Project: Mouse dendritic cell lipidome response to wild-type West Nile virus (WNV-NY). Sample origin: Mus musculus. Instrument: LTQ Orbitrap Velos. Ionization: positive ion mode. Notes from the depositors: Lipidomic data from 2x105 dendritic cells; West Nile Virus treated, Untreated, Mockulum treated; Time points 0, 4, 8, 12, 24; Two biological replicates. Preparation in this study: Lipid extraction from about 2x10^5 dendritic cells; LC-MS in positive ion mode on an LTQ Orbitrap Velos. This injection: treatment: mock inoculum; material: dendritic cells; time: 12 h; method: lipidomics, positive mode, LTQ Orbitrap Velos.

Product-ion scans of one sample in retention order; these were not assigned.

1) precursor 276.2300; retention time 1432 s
# Vs, above 50% of base peak
259.2181
# S, 15-50%
241.1733
# M, 4-15%
161.1879 258.2146

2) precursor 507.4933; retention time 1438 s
# Vs, above 50% of base peak
254.2153
# S, 15-50%
490.3311
# M, 4-15%
237.2068 431.2921 435.4867 489.3250

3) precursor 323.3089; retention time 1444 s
# Vs, above 50% of base peak
278.1889 305.2911
# M, 4-15%
149.1195 193.1455 209.1916 261.2255 263.1761 277.2673 279.2927 281.3190 287.3062 291.2138 294.3155 306.2372

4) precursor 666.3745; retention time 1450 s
# Vs, above 50% of base peak
621.3147
# S, 15-50%
509.1890 565.2518
# M, 4-15%
271.2074 279.1163 335.1794 433.1569 453.1262

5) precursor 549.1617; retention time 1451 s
# Vs, above 50% of base peak
116.9456
# M, 4-15%
443.3714 493.2768 531.5665

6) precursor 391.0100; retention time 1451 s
# Vs, above 50% of base peak
391.0140
# S, 15-50%
117.0110 147.0218 361.0029
# M, 4-15%
165.0325 244.9994 324.9666
# W, below 4%
306.9557

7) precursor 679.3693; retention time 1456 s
# Vs, above 50% of base peak
623.4437 661.4355 662.5800
# S, 15-50%
194.0248 220.0870 320.2137 382.2878 491.3318 567.3573 594.2762 619.4582 621.5546 632.5874 670.3627

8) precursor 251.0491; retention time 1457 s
# Vs, above 50% of base peak
233.2478
# S, 15-50%
117.0756 174.9773
# M, 4-15%
123.0178 125.1018 153.1290 163.1954 179.1955 193.0365 195.2433 205.2614 209.1293 215.2517 234.2617

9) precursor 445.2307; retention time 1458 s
# Vs, above 50% of base peak
239.0300
# S, 15-50%
225.0254 337.2530
# M, 4-15%
109.0009 155.0377 161.0945 175.0321 281.0954 427.3633 429.0988

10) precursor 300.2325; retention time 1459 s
# Vs, above 50% of base peak
282.3394 283.2318
# S, 15-50%
227.2591 228.1676
# M, 4-15%
132.1005 202.2310 212.1705 225.2430 236.2163 241.2209 243.2893 246.1464 268.1725 290.9191

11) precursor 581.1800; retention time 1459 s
# Vs, above 50% of base peak
117.0109
# S, 15-50%
118.0142 337.0260 393.0892 525.1837
# M, 4-15%
119.0149 147.1179 469.1210

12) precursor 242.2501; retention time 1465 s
# Vs, above 50% of base peak
224.2117
# S, 15-50%
144.1804 150.0484 186.1400 196.1348
# M, 4-15%
85.0784 96.0314 114.1267 127.0712 161.1143 173.1014 185.0248 201.2004 205.1270

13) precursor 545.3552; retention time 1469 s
# Vs, above 50% of base peak
486.2709
# S, 15-50%
104.1079
# M, 4-15%
105.1107 146.9827 485.2707

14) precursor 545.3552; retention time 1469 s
# Vs, above 50% of base peak
486.3294
# S, 15-50%
485.2921 489.2635 500.3998 527.3992
# M, 4-15%
471.2835 482.4215 487.4385 528.4086 536.0441

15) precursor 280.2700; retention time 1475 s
# Vs, above 50% of base peak
263.2180
# S, 15-50%
245.2097 262.2484

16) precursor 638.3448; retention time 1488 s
# Vs, above 50% of base peak
582.2504
# S, 15-50%
526.1876
# M, 4-15%
393.0900 394.0934 525.1840 581.2474

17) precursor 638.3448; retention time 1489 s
# Vs, above 50% of base peak
582.2822
# S, 15-50%
581.3334
# M, 4-15%
583.2388 621.3039

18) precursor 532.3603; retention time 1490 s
# Vs, above 50% of base peak
375.1750 431.2379
# S, 15-50%
487.3008
# M, 4-15%
319.1114 532.3586

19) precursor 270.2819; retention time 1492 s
# Vs, above 50% of base peak
158.1656
# M, 4-15%
234.2631 252.2648 253.2701

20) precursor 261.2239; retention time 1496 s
# Vs, above 50% of base peak
243.1950
# S, 15-50%
163.1243
# M, 4-15%
135.0766 147.0478 149.0845 159.1432 161.0997 173.2065 175.1347 177.1765 187.1280 233.1971

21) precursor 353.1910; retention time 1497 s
# Vs, above 50% of base peak
83.0867 281.2242 335.3239
# S, 15-50%
158.9743 215.0667 263.2310 297.0974 336.2964
# M, 4-15%
211.0386 245.2531 299.3426 317.2620 318.3760 323.2741

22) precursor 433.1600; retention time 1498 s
# Vs, above 50% of base peak
377.0988
# S, 15-50%
279.1154 321.0388 335.1797
# M, 4-15%
215.1331 223.0358 245.0134 322.9131 398.4025 415.3479 416.3540

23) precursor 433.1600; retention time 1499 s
# Vs, above 50% of base peak
377.0424
# S, 15-50%
279.0503 320.9825 335.1440 416.3291
# M, 4-15%
171.1515 215.1364 223.0087 244.9366 322.9146 415.3069

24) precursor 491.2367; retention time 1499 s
# Vs, above 50% of base peak
435.1725 491.2360
# S, 15-50%
271.1479
# M, 4-15%
165.0320 215.0843 379.1107

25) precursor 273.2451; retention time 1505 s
# Vs, above 50% of base peak
255.1377
# S, 15-50%
217.1462 245.2344
# M, 4-15%
121.0999 135.1074 163.1267 165.1236 177.0378 201.1817 203.1102 215.0548 231.2646 237.1153 241.1974

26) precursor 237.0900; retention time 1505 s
# Vs, above 50% of base peak
116.9690 195.0377
# M, 4-15%
134.9797

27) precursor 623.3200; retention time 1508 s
# Vs, above 50% of base peak
417.1733 567.3187
# S, 15-50%
434.1714 510.2542 511.2408 566.3142
# M, 4-15%
272.2051 273.1902 335.1916 336.2388 337.1862 361.1778 433.1766 435.1653

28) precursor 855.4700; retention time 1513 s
# Vs, above 50% of base peak
670.2195 726.2504
# S, 15-50%
482.0590 614.1978
# M, 4-15%
339.9756 839.0127

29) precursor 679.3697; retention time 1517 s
# Vs, above 50% of base peak
507.4254 661.4666 662.5079
# S, 15-50%
184.2122 194.1285 293.2532 391.2520 598.4392 619.4194 620.8298 621.5549 623.3932 647.3387 659.6288

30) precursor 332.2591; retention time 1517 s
# Vs, above 50% of base peak
302.2478
# M, 4-15%
332.2634

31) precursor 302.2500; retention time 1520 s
# Vs, above 50% of base peak
302.2492
# S, 15-50%
240.2247 284.1365 285.3432
# M, 4-15%
216.2285 241.2491
# W, below 4%
137.0200 155.1194 172.1443 178.1687 217.0240 227.8375 242.1542 274.2572

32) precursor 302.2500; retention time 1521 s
# Vs, above 50% of base peak
284.2692 285.2562
# S, 15-50%
240.2724
# M, 4-15%
123.0515 155.1521 157.1928 171.1375 185.2170 203.2346 222.9301 241.1155 246.2202 266.2695 270.2533

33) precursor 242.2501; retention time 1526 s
# Vs, above 50% of base peak
200.1830 206.2275 224.1784 225.1003
# S, 15-50%
100.1159 116.1026 130.1060 158.1463 184.0586 210.1572
# M, 4-15%
114.1467 128.0860 144.1355 212.9396

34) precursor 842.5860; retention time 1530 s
# Vs, above 50% of base peak
283.3134 311.3380 713.3428 807.6880 824.5652 825.5323 834.0035
# S, 15-50%
427.1830 468.1056 601.2667 657.4357 680.4171 736.7980 787.5446

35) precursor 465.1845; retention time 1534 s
# Vs, above 50% of base peak
258.9781
# S, 15-50%
213.0164 409.0975

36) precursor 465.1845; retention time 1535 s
# Vs, above 50% of base peak
258.9885
# S, 15-50%
213.0288 409.1026

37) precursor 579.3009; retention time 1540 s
# Vs, above 50% of base peak
117.0109
# S, 15-50%
259.0150
# M, 4-15%
110.0469 136.9941 213.0543 330.8455 349.1922 391.0156 413.6772 415.1747 431.3970 465.1829 483.8445 540.2352

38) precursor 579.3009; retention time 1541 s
# Vs, above 50% of base peak
465.1733 523.2051 549.2278
# S, 15-50%
521.1481
# M, 4-15%
279.0866 433.1825 522.1141 534.2986 561.2892

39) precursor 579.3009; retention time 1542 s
# Vs, above 50% of base peak
465.1696 523.1995 549.2784
# S, 15-50%
521.1763
# M, 4-15%
415.2636 433.2101 543.5293 561.5331 562.4558 563.6006 570.7245

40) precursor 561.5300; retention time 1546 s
# Vs, above 50% of base peak
280.2481 281.2432 282.2365
# S, 15-50%
505.1604 543.5205 544.5553
# M, 4-15%
245.2414 246.2867 263.2127 264.2651 265.2315 501.4531 526.5391 529.3285

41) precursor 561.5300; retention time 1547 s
# Vs, above 50% of base peak
280.1967 281.2315
# S, 15-50%
282.2602 505.1078 543.3040 544.6144
# M, 4-15%
245.1930 246.2632 263.2899 264.2457 265.2501 503.3347 525.2831 526.4007

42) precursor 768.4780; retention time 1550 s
# Vs, above 50% of base peak
488.3369 489.4025 627.5178 696.3264
# S, 15-50%
432.2374 433.1064 487.3597 639.3135
# M, 4-15%
376.2718 377.1812 431.3473 583.3743 712.2629 751.3995

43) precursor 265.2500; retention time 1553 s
# Vs, above 50% of base peak
247.2007
# S, 15-50%
246.2580
# M, 4-15%
82.1072 95.1247 110.1034 124.1071 136.1526 137.1257 149.1823 150.1470 163.1750 164.2136 176.1916 245.2920

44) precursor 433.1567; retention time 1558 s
# Vs, above 50% of base peak
377.1116
# S, 15-50%
279.1154 321.0255 335.2165
# M, 4-15%
215.1555 223.0729 244.9962

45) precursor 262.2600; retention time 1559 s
# Vs, above 50% of base peak
245.2565
# M, 4-15%
95.1258 121.0477 123.0899 135.1510 137.0511 149.1204 151.1852 161.1631 163.1233 165.1738 203.2339

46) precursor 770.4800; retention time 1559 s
# Vs, above 50% of base peak
629.6008 714.3711
# S, 15-50%
338.2278 713.0492 752.5347 753.4840
# M, 4-15%
184.1467 336.2953 337.3926 490.4626 491.4178 552.4890 698.2316 751.6958

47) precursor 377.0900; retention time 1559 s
# Vs, above 50% of base peak
377.0944
# S, 15-50%
321.0312
# M, 4-15%
223.0536 244.9992
# W, below 4%
91.0550 215.1445 241.0643 279.1166

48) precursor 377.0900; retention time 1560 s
# Vs, above 50% of base peak
321.0194
# S, 15-50%
279.0543
# M, 4-15%
223.0140

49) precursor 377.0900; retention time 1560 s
# Vs, above 50% of base peak
321.0043
# S, 15-50%
279.0858
# M, 4-15%
223.0287

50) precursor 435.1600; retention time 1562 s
# Vs, above 50% of base peak
378.1311
# S, 15-50%
280.1342 321.0426 322.0257 377.1337 379.1131
# M, 4-15%
216.1528 223.0506 224.0356 245.0919 246.0124 279.1063 281.1360 323.0380

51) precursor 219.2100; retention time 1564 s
# Vs, above 50% of base peak
107.1131 121.0779 135.0605 149.1082 163.1357
# S, 15-50%
81.0976 93.0642 137.1260 177.1329
# M, 4-15%
95.0727 109.1259 191.2275

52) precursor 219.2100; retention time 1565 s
# Vs, above 50% of base peak
107.1135 121.1362 135.0875 149.1022 163.1224
# S, 15-50%
93.1131 123.1027 137.1363 177.1281
# M, 4-15%
81.0743 148.1350 151.1884

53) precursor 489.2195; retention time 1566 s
# Vs, above 50% of base peak
377.0942 489.2198
# S, 15-50%
321.0308 433.1573
# M, 4-15%
147.0215
# W, below 4%
117.0107

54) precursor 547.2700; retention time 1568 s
# Vs, above 50% of base peak
491.3223 529.3352 530.2433
# S, 15-50%
407.4726
# M, 4-15%
268.1750 406.7131 424.8160 431.3198 442.7870 490.5141 515.3774 519.3053 531.2737 539.1052

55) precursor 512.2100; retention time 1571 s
# Vs, above 50% of base peak
456.1430 512.2056
# S, 15-50%
455.1392

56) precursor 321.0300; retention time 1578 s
# Vs, above 50% of base peak
146.9683 241.0564
# S, 15-50%
223.0073
# M, 4-15%
83.0961 164.9928 175.0049 239.0616 254.9978 303.1020

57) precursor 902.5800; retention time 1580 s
# Vs, above 50% of base peak
603.6774 884.6543
# S, 15-50%
533.9447 554.2626 658.5281 697.3799 764.3877 800.2660 858.8719 860.4152 866.7842 867.3938 885.7019 894.0197

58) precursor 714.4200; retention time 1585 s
# Vs, above 50% of base peak
280.2384 281.2068 282.2666 433.1850 434.1328 435.1776
# S, 15-50%
264.1853 377.1541 378.0962 379.1128 696.8246 697.6189
# M, 4-15%
246.2197 263.3049

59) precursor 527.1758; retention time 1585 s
# Vs, above 50% of base peak
527.1763
# S, 15-50%
470.1246
# M, 4-15%
471.1308
# W, below 4%
104.1084 133.0867 191.1456 236.8223 239.0483 240.0510 279.9710 283.2629 338.0287 469.1223 509.2087

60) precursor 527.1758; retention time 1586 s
# Vs, above 50% of base peak
471.1393
# S, 15-50%
470.1633 509.4455 510.3985
# M, 4-15%
469.0951 508.4102

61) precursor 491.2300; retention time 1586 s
# Vs, above 50% of base peak
491.2259
# S, 15-50%
378.0969 379.0994 435.1628
# M, 4-15%
117.0108 322.0336 323.0374 434.1603
# W, below 4%
405.1539

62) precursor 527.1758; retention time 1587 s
# Vs, above 50% of base peak
471.1083
# S, 15-50%
470.1118 509.4134 510.4399
# M, 4-15%
327.1933 453.9872 455.4290 469.1139 508.4615

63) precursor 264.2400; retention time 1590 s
# Vs, above 50% of base peak
246.2672
# S, 15-50%
245.2151
# M, 4-15%
81.1019 109.1283 110.1103 123.1220 124.1562 135.1673 138.1306 149.1079 163.1281 165.1690 176.1377 190.1606

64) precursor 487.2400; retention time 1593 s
# Vs, above 50% of base peak
235.0641 281.0502
# S, 15-50%
431.2048
# M, 4-15%
217.0974

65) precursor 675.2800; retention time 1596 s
# Vs, above 50% of base peak
563.1592 619.2230
# S, 15-50%
389.1487 507.0957 675.2856
# M, 4-15%
200.9907 333.0856 562.1647 618.2287

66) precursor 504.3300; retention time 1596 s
# Vs, above 50% of base peak
275.0253 331.0885 375.1746 431.2376
# S, 15-50%
449.0348 487.3004
# M, 4-15%
108.0450 239.0476 448.1766

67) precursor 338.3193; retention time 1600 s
# Vs, above 50% of base peak
320.2794 321.2728
# S, 15-50%
303.3642 338.3224
# M, 4-15%
142.0583 170.1647 191.0251 212.2175 226.1241 268.2112 282.2203 296.2002 302.2249 310.2959

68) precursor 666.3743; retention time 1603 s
# Vs, above 50% of base peak
621.3153
# S, 15-50%
509.1893
# M, 4-15%
223.0537 271.2077 279.1167 335.1798 433.1578 453.1265 565.2526

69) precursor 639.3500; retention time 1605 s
# Vs, above 50% of base peak
527.1902 583.2535
# S, 15-50%
337.0265 338.0297 339.0320 393.0893 394.0930 395.0947 526.1879 582.2499
# M, 4-15%
147.1180 331.1334 470.1240 471.1274

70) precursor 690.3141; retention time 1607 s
# Vs, above 50% of base peak
634.4666 672.6547 681.7242
# S, 15-50%
283.1204 364.3305 411.1698 472.2043 549.4509 632.4579 662.3515 673.3191
# M, 4-15%
492.1125 605.5673 641.5438

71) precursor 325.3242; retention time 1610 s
# Vs, above 50% of base peak
280.2501 307.2761
# S, 15-50%
269.3333 289.3155 308.3562
# M, 4-15%
123.1088 163.1968 171.1596 235.1960 251.0188 268.2740 283.2257 293.2334 297.2230

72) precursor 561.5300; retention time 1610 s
# Vs, above 50% of base peak
331.0885
# S, 15-50%
275.0251 332.0927
# M, 4-15%
239.0490 449.0321 505.0989 527.4751 544.5052

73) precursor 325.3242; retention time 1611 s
# Vs, above 50% of base peak
280.2929 307.2583
# S, 15-50%
167.2047 289.3270
# M, 4-15%
109.1484 111.0660 137.1327 165.2059 175.1689 199.1449 235.2307 267.1801 271.2879 279.2819

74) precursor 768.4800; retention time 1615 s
# Vs, above 50% of base peak
488.3289 489.3193 627.5681
# S, 15-50%
432.2973 433.2853 487.3536 768.4695
# M, 4-15%
184.1046 376.1899 431.3852 708.5448 750.9236 751.6547 757.6749

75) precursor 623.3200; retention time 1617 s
# Vs, above 50% of base peak
567.2671
# S, 15-50%
417.1800 433.1773 434.1814 510.2256 511.2100 566.3124 614.8553
# M, 4-15%
271.2548 283.2729 335.1762 336.1796 337.2535 435.1480

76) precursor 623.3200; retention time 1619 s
# Vs, above 50% of base peak
567.2711
# S, 15-50%
417.1391 433.1647 434.1595 510.2281 511.2261 566.2871 614.9091
# M, 4-15%
272.3069 283.2602 336.1629 337.2164 361.1567 435.1624

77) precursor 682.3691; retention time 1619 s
# Vs, above 50% of base peak
581.2473 637.3093
# S, 15-50%
206.0590 256.1114 283.1480 312.1745 371.2006 412.2274 430.2377
# M, 4-15%
264.2711 283.2661 458.1916 525.1833 650.2402

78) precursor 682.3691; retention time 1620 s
# Vs, above 50% of base peak
476.2056 637.3544
# S, 15-50%
430.2537 664.3754
# M, 4-15%
371.2491 412.3447 458.1700 626.2881 650.2866

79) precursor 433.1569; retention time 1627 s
# Vs, above 50% of base peak
377.0621
# S, 15-50%
279.0493 320.9631 335.1561
# M, 4-15%
215.1598 222.9781 244.9568 346.3176 377.9720 415.3220 416.3678

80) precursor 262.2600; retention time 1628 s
# Vs, above 50% of base peak
245.1964
# M, 4-15%
81.0559 121.0434 123.0338 135.1171 149.1154 151.1710 161.1582 163.0452 165.1761 175.2138 189.0548 203.2003

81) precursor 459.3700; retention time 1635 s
# Vs, above 50% of base peak
441.4573
# S, 15-50%
387.3603 442.3323
# M, 4-15%
197.1617 253.2063 319.1907 327.2333 385.3575 399.3201 401.2604 403.2176 423.3522 424.4845 431.6818

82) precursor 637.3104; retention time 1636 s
# Vs, above 50% of base peak
581.2476
# S, 15-50%
525.1841 637.3104
# M, 4-15%
337.0260 393.0894

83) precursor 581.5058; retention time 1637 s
# Vs, above 50% of base peak
393.0892 525.1839
# S, 15-50%
337.0258 469.1214
# M, 4-15%
147.1179 239.0486 295.1118

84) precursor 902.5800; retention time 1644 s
# Vs, above 50% of base peak
592.2056
# S, 15-50%
371.1660 584.7989 603.5660 623.3293 699.4838 718.5044 745.8888 846.3817 858.6062 866.8081 878.5402 884.5964 885.8273

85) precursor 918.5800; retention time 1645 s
# Vs, above 50% of base peak
637.3762 638.3878 639.3602
# M, 4-15%
311.7876 532.3899 581.3568 582.4668 602.5334 607.3720 640.1432 830.4261 833.5243 901.6650 911.8245

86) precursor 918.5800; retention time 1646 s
# Vs, above 50% of base peak
638.3486 639.3958
# S, 15-50%
637.3455
# M, 4-15%
281.2954 581.3368 830.6431 862.7479 900.4768 901.7371

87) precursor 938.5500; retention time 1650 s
# Vs, above 50% of base peak
620.5458
# S, 15-50%
446.2978 643.5992 659.2694 677.2104 685.4504 722.7676 765.6782 851.4469 894.9554 901.1992 907.6222 914.5480 920.4794

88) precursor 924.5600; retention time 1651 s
# Vs, above 50% of base peak
821.3093 864.5847 906.4962
# S, 15-50%
228.0613 645.4095 668.2927 695.4893 697.5524 751.6180 813.4863 848.6976 866.6014 867.5601 880.6506

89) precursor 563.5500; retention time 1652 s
# Vs, above 50% of base peak
282.2531 545.4353
# S, 15-50%
280.3381 281.2837 527.2466 546.6539
# M, 4-15%
283.3198 374.2245 501.4376 503.3870 507.3560 528.4854 531.4384 554.2108

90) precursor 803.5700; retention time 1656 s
# Vs, above 50% of base peak
219.0476 220.1693 786.4984
# S, 15-50%
221.1788 525.3201 661.3075 730.5330 785.4180
# M, 4-15%
203.0610 758.6066 767.3508 768.5400 777.4814 791.8162

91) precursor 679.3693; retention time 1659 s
# Vs, above 50% of base peak
494.2493 550.3253 661.6111
# S, 15-50%
448.0991 487.2843 564.6291 619.6459 621.5342 622.2933 623.3329 632.6636 635.4404 648.3008 662.5823
